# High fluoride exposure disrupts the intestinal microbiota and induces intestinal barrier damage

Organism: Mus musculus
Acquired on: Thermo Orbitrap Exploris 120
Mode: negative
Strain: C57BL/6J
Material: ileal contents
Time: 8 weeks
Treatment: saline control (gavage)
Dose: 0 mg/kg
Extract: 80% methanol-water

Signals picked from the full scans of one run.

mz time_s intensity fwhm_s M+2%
317.640 299 5.7e5 11 -
467.264 299 1.3e6 3 -
632.300 299 8.0e5 3 24
921.484 299 4.6e5 2 -
305.124 300 1.0e6 15 -
571.236 300 9.2e5 3 -
954.713 300 6.3e5 2 26
385.237 300 1.1e6 3 -
552.332 300 9.5e5 3 -
607.421 300 6.7e5 15 -
448.306 300 1.6e6 3 -
431.264 300 8.9e5 6 -
501.321 300 8.0e5 3 -
289.121 300 4.9e5 10 -
329.233 301 5.2e5 19 -
505.316 301 5.1e5 3 -
288.619 301 1.4e6 19 -
433.258 301 1.0e6 5 -
404.247 301 4.0e5 15 -
526.321 302 2.1e6 3 -
349.214 302 1.7e6 3 29
481.316 302 1.2e6 2 -
556.340 302 1.1e6 2 32
633.400 302 9.3e5 3 -
928.650 302 8.7e5 3 18
517.317 302 8.7e5 3 -
661.275 302 6.2e5 16 -
598.250 302 4.8e5 2 -
362.290 302 1.1e6 2 -
316.632 302 4.4e5 13 -
352.261 302 4.0e5 2 -
401.163 302 1.0e6 7 -
481.298 302 4.0e5 24 -
377.232 303 9.6e5 4 -
467.312 303 6.5e5 10 -
374.200 303 4.3e5 5 -
115.920 303 3.1e6 5 -
545.313 303 1.6e6 5 -
538.352 303 1.1e6 3 11
294.181 303 6.3e5 7 -
599.230 303 6.3e5 3 21
617.344 303 4.6e5 2 -
962.635 304 3.2e6 2 25
590.324 304 2.1e6 3 39
754.198 304 4.2e5 3 -
946.639 304 3.9e5 2 -
622.335 304 7.3e5 3 -
485.326 304 6.0e5 2 -
407.325 304 6.0e5 2 -
652.280 304 4.8e5 2 -
702.279 304 4.8e5 2 41
700.278 304 4.4e5 2 -
817.573 304 3.9e5 6 -
389.269 304 1.4e6 3 -
425.245 304 7.6e5 2 34
631.348 304 5.4e5 3 -
944.625 304 4.5e5 2 -
507.205 304 2.2e6 3 9
797.557 304 8.3e5 3 -
416.291 304 3.9e5 2 -
546.319 305 7.6e5 5 -
312.226 305 8.8e5 4 -
543.335 305 4.1e5 8 -
433.259 305 2.8e6 3 -
721.525 306 3.1e6 2 15
381.225 306 8.1e5 3 -
499.200 306 8.0e5 7 -
423.274 306 7.9e5 2 -
432.137 306 6.8e5 3 40
434.312 306 5.7e5 2 -
387.253 306 5.6e5 6 -
703.514 306 4.6e5 2 -
349.214 306 3.0e6 3 29
627.483 306 7.6e5 2 -
474.079 306 6.2e5 2 88
457.295 306 5.3e5 3 -
461.168 306 7.5e5 3 48
215.165 306 5.6e5 8 -
580.327 306 4.7e5 3 -
384.220 306 5.3e5 2 -
483.333 307 5.8e5 1 -
293.212 307 5.4e5 3 -
347.199 307 4.2e5 4 -
119.035 307 3.9e5 37 -
517.317 307 2.1e6 3 -
471.311 307 2.6e6 3 -
493.316 307 1.1e6 3 -
459.333 307 8.4e5 1 -
514.289 307 4.4e5 24 -
465.321 308 2.1e6 2 -
385.223 308 4.0e5 3 -
539.213 308 3.8e5 3 -
799.572 308 1.0e6 2 17
491.210 308 9.0e5 3 -
427.261 308 8.5e5 2 24
459.272 308 6.3e5 3 -
783.577 308 5.9e5 2 -
524.232 309 1.0e6 8 -
309.207 309 1.8e6 4 -
511.273 309 1.4e6 9 -
645.494 309 1.1e6 3 -
480.278 309 6.5e5 10 -
457.273 309 3.8e5 2 -
421.295 309 2.1e6 3 -
309.170 310 5.1e5 2 -
563.231 310 1.0e6 3 -
509.312 310 5.0e5 3 -
513.288 311 1.2e6 20 -
589.283 311 8.9e5 12 -
227.107 311 7.5e5 3 -
426.322 311 3.9e5 3 -
460.306 311 1.2e6 3 -
473.327 311 6.1e5 4 -
495.332 311 1.9e6 3 -
424.246 311 1.4e6 2 -
449.327 311 3.9e5 3 -
487.342 312 5.9e5 3 -
345.210 312 4.1e5 4 -
351.217 312 4.6e5 4 -
218.852 312 4.6e5 42 -
499.306 313 1.3e6 3 -
321.207 313 1.1e6 2 -
512.299 313 9.5e5 3 -
192.928 313 9.1e5 21 -
485.291 313 1.6e6 3 -
333.207 313 1.2e6 10 -
626.333 313 6.4e5 3 -
479.338 313 4.1e5 4 -
429.178 313 7.6e5 13 -
449.253 313 5.0e5 3 -
445.089 313 4.7e5 12 -
283.191 314 5.2e5 3 -
160.935 314 5.0e5 18 -
653.390 314 4.8e5 2 -
917.474 314 4.7e5 2 -
495.296 314 4.1e5 3 -
714.257 314 4.0e5 4 -
384.275 314 8.0e5 4 -
632.298 314 4.6e5 4 36
442.089 315 2.3e6 12 -
239.128 315 1.2e6 2 -
401.149 315 1.1e6 14 -
205.839 315 9.1e5 14 -
407.327 315 5.0e5 2 -
382.175 315 1.6e6 15 -
431.173 315 3.8e5 7 -
444.086 315 2.1e6 12 -
349.214 315 6.6e5 4 -
487.306 315 5.0e5 3 -
482.294 315 4.2e5 9 -
374.290 315 4.0e5 2 -
538.319 315 1.8e6 12 -
281.248 315 7.2e5 16 -
438.262 316 1.4e6 3 -
325.184 316 1.4e6 30 -
509.288 316 1.3e6 30 -
429.248 316 9.8e5 2 -
199.851 316 7.6e5 35 -
646.426 316 5.2e5 14 -
458.287 316 2.0e6 3 -
279.767 316 9.1e5 34 -
443.093 316 5.2e5 13 -
558.212 316 4.7e5 2 -
194.082 317 2.1e6 3 -
402.144 317 1.3e6 15 -
207.836 317 8.7e5 13 -
437.349 317 1.2e6 2 -
446.083 317 6.9e5 12 -
483.312 317 9.6e5 2 -
541.283 317 6.7e5 19 -
529.316 317 4.8e5 3 -
583.348 318 4.7e5 2 -
241.793 318 4.5e5 23 -
437.290 318 2.5e6 3 5
485.291 318 6.0e5 3 -
277.770 318 9.8e5 34 -
388.306 318 4.7e5 2 -
639.411 318 1.2e6 3 10
455.246 318 5.3e5 16 -
229.180 318 5.1e5 8 -
91.004 319 3.1e6 2 -
460.306 319 9.1e5 2 -
345.210 319 6.3e5 3 -
498.319 320 6.6e5 3 -
266.103 320 6.0e5 2 -
300.124 320 1.0e6 3 -
361.238 320 6.3e5 3 -
457.257 320 4.9e5 3 -
117.928 320 3.2e6 2 -
347.199 320 1.3e6 2 30
425.246 320 9.3e5 3 31
411.147 320 9.0e5 2 -
489.194 320 5.0e5 3 -
430.121 320 4.3e5 2 -
472.063 320 3.8e5 3 -
655.345 321 4.5e5 26 -
91.004 321 3.0e6 3 -
469.295 321 2.1e6 2 -
723.380 321 1.9e6 3 10
569.220 321 4.0e5 2 -
400.215 321 3.0e6 13 -
457.332 321 3.9e5 3 -
538.186 322 5.5e5 3 -
517.315 322 4.0e5 6 -
497.294 322 6.6e5 23 -
383.328 322 4.3e5 2 -
498.190 322 1.8e6 3 10
279.160 322 1.3e6 4 -
492.278 322 5.0e5 10 -
455.278 322 4.6e5 2 -
510.291 322 4.0e5 27 -
410.176 323 9.9e5 18 -
434.242 323 5.2e5 3 34
495.296 323 5.2e5 3 -
463.288 323 6.5e5 35 -
91.004 324 2.9e6 2 -
578.326 324 2.1e6 3 -
476.278 324 1.3e6 3 -
449.326 324 6.8e5 2 -
495.332 324 6.6e5 3 -
612.330 324 4.8e5 2 -
339.166 324 1.2e6 2 -
315.253 324 5.3e5 3 -
543.299 324 4.1e5 21 -
475.266 324 4.1e5 10 -
564.330 325 1.5e6 2 -
419.256 325 8.8e5 64 -
442.292 325 7.0e5 3 -
117.928 325 3.2e6 5 -
309.207 325 1.6e6 3 -
415.269 325 1.7e6 4 -
285.207 325 1.3e6 2 -
405.241 325 4.5e5 3 -
493.316 326 2.1e6 2 -
447.311 326 1.6e6 3 -
479.301 326 7.5e5 2 -
628.362 326 5.5e5 2 -
91.004 326 2.8e6 3 -
723.380 326 1.9e6 2 11
474.262 326 1.2e6 10 -
526.314 326 1.2e6 3 -
459.272 326 1.1e6 3 -
506.257 326 4.1e5 12 -
509.219 326 3.9e5 2 -
391.284 326 2.5e6 3 -
524.277 326 2.1e6 3 8
539.215 326 7.3e5 3 -
805.558 326 6.8e5 2 -
857.596 326 5.1e5 2 -
427.261 326 5.0e5 2 28
491.210 327 1.4e6 2 -
510.184 327 7.0e5 2 31
537.215 327 5.4e5 3 -
591.136 327 4.3e5 2 -
395.198 327 4.1e5 8 -
552.127 327 5.8e5 3 102
629.332 327 4.0e5 4 -
612.330 327 1.1e6 3 -
477.303 327 4.0e5 43 -
539.322 328 7.4e5 3 -
800.513 328 6.4e5 42 -
576.203 328 4.6e5 2 -
500.278 328 4.3e5 2 -
91.004 328 3.0e6 7 -
580.327 328 9.5e5 3 -
626.333 328 9.4e5 3 -
494.360 328 4.1e5 21 -
538.352 329 5.7e5 2 -
311.222 329 1.9e6 3 -
485.326 329 1.5e6 3 -
482.251 329 5.5e5 12 -
479.319 329 4.0e5 43 -
409.132 329 4.0e5 4 -
371.254 329 2.8e6 2 -
636.260 329 7.6e5 2 -
315.253 330 2.5e6 2 -
471.179 330 7.5e5 3 -
449.290 330 1.8e6 2 -
714.507 330 4.6e5 55 -
910.616 330 7.0e5 2 -
459.272 331 1.9e6 3 -
471.311 331 1.7e6 3 -
517.316 331 4.5e5 3 -
857.596 331 1.4e6 3 24
591.135 331 1.2e6 3 15
805.558 331 1.1e6 2 21
819.554 331 1.1e6 2 54
510.185 331 9.9e5 3 38
87.065 331 8.0e5 2 -
531.203 331 6.0e5 3 -
361.238 331 5.7e5 11 -
863.604 331 4.7e5 2 -
520.302 331 4.5e5 3 -
87.176 331 4.1e5 1 -
435.274 331 2.4e6 3 -
509.220 331 2.1e6 3 9
438.198 331 1.8e6 21 -
552.126 331 1.2e6 3 110
701.498 331 1.2e6 2 21
781.561 331 1.1e6 2 -
539.215 331 8.5e5 3 39
454.280 331 4.1e5 2 -
537.216 331 4.1e5 4 -
389.269 331 2.4e6 3 -
345.183 331 4.5e5 4 -
425.246 331 4.3e5 2 -
678.440 332 8.8e5 40 18
727.514 332 4.9e5 3 -
392.263 332 4.1e5 3 -
607.513 332 9.9e5 40 -
234.819 332 8.5e5 42 -
193.815 332 5.7e5 22 -
243.196 332 4.4e5 9 -
256.846 332 4.0e5 34 -
833.517 332 4.0e5 50 -
509.257 333 5.6e5 12 -
297.733 333 3.9e5 8 -
606.509 333 2.3e6 39 -
415.281 333 3.1e6 3 8
295.140 333 9.4e5 2 -
515.206 333 6.7e5 3 -
609.364 333 3.9e5 2 -
337.238 333 1.1e6 5 -
349.238 334 2.1e6 2 -
317.212 334 2.1e6 9 -
383.352 334 1.1e6 51 -
552.203 334 5.9e5 3 -
333.206 334 4.7e5 4 -
501.321 334 1.9e6 3 -
457.332 334 1.1e6 3 -
504.369 334 5.8e5 2 -
385.270 334 3.9e5 2 -
612.260 335 1.1e6 2 8
530.302 335 5.2e5 2 34
538.353 335 3.1e6 2 -
91.004 335 2.7e6 4 -
277.144 335 5.9e5 2 -
565.229 335 4.4e5 31 -
201.802 336 1.2e6 22 -
449.326 336 1.9e6 3 -
495.332 336 1.9e6 3 -
611.379 336 7.7e5 5 -
460.283 336 6.6e5 3 -
411.147 336 5.2e5 2 29
699.380 337 2.7e6 3 10
271.227 337 2.0e6 3 -
623.379 337 6.8e5 2 -
371.152 337 4.6e5 3 -
771.310 337 4.2e5 2 -
341.244 337 1.4e6 2 -
200.859 337 7.7e5 15 -
619.421 337 7.6e5 12 13
565.337 337 4.5e5 4 -
577.374 338 5.5e5 3 -
447.311 339 6.5e5 3 -
493.316 339 5.5e5 2 -
463.225 339 3.9e5 37 -
520.265 339 9.2e5 2 -
905.562 339 8.9e5 2 -
598.208 339 4.8e5 2 63
101.934 339 2.8e6 5 -
553.337 339 5.9e5 2 -
341.305 339 4.9e5 16 -
129.936 340 5.5e5 10 -
947.609 340 1.5e6 2 21
581.332 340 7.7e5 3 13
610.265 340 4.2e5 3 -
480.308 340 1.3e6 3 -
608.317 340 1.2e6 3 -
173.926 340 1.1e6 11 -
623.342 340 8.5e5 3 -
688.260 340 5.4e5 3 -
163.897 340 4.3e5 15 -
596.481 341 7.1e5 25 -
640.255 341 2.4e6 4 13
405.227 341 6.3e5 4 -
557.319 341 4.1e5 3 -
469.295 341 3.2e6 3 4
91.004 341 2.6e6 4 -
331.204 341 1.1e6 2 33
395.152 342 2.6e6 3 8
414.126 342 1.0e6 3 48
378.149 342 7.2e5 2 -
611.379 342 5.4e5 3 -
591.462 342 5.1e5 2 -
443.154 342 4.7e5 6 29
424.155 342 3.8e5 3 -
363.214 342 5.8e5 3 -
239.067 342 4.6e5 2 -
712.185 342 4.3e5 4 23
488.247 342 7.0e5 3 -
364.248 342 3.8e5 2 -
355.259 343 2.1e6 2 -
442.295 343 1.1e6 3 -
455.184 343 5.8e5 2 -
471.311 343 8.6e5 3 -
91.004 344 2.4e6 12 -
637.395 344 2.1e6 3 -
116.931 344 5.7e5 3 -
146.938 344 4.4e5 38 -
